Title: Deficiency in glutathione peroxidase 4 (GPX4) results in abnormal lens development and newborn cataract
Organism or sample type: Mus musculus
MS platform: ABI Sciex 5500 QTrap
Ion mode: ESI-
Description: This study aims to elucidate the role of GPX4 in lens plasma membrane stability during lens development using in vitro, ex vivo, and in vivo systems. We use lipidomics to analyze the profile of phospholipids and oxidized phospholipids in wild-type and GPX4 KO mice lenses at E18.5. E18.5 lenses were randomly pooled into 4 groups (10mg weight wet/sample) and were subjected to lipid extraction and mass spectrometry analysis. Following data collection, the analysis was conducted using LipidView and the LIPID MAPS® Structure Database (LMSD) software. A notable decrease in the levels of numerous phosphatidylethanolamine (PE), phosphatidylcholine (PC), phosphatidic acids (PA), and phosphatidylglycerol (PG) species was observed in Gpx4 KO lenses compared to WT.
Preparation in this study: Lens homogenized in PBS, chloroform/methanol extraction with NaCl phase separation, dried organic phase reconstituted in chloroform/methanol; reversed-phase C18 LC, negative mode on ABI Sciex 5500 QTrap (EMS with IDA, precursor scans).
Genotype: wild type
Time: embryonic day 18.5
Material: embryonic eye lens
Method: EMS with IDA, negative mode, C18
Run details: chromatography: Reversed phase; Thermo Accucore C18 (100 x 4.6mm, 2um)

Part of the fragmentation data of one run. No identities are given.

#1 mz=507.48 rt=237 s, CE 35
281.61 64
314.25 32
326.64 77
332.73 32
340.24 30
361.44 32
427.45 100
436.77 34
487.07 53
507.37 87

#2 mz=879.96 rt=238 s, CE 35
336.56 38
364.26 38
373.44 38
383.28 38
475.47 71
571.57 38
621.27 76
636.72 38
671.88 43
879.80 100

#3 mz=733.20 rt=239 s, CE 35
392.57 74
400.29 85
432.41 56
436.33 49
488.42 100
508.59 79
528.50 79
572.90 51
588.60 100
652.88 82

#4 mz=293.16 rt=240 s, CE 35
192.66 43
208.51 31
220.34 65
222.60 33
224.37 28
232.43 36
235.53 48
248.50 100
252.40 40
274.21 73

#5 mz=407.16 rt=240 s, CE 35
298.21 28
302.49 49
306.40 49
318.36 25
322.40 20
326.34 26
338.45 20
346.38 90
366.44 62
386.44 100

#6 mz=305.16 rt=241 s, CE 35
154.39 60
198.38 22
216.34 43
220.39 47
240.36 23
244.36 70
256.60 22
260.20 30
264.41 100
284.41 83

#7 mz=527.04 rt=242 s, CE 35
314.55 40
342.40 56
356.23 45
362.50 62
382.42 46
402.40 47
426.38 62
446.41 57
486.41 100
506.47 96

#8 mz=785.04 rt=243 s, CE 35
328.45 57
382.44 49
418.49 50
500.51 47
540.59 46
580.49 66
600.51 73
764.79 72
766.74 57
784.69 100

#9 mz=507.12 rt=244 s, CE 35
304.55 54
322.43 57
366.44 42
382.58 45
386.48 46
406.38 100
426.46 42
446.42 96
466.45 60
486.51 75

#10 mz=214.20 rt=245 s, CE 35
155.36 100
156.26 20

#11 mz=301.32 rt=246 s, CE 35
196.53 34
198.37 41
216.30 49
232.47 37
240.25 30
254.61 51
256.60 34
260.46 100
280.40 75
301.55 65

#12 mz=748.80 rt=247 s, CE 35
408.59 58
464.39 49
504.57 31
544.64 57
564.59 40
584.67 33
648.58 42
668.76 47
728.56 58
748.78 100
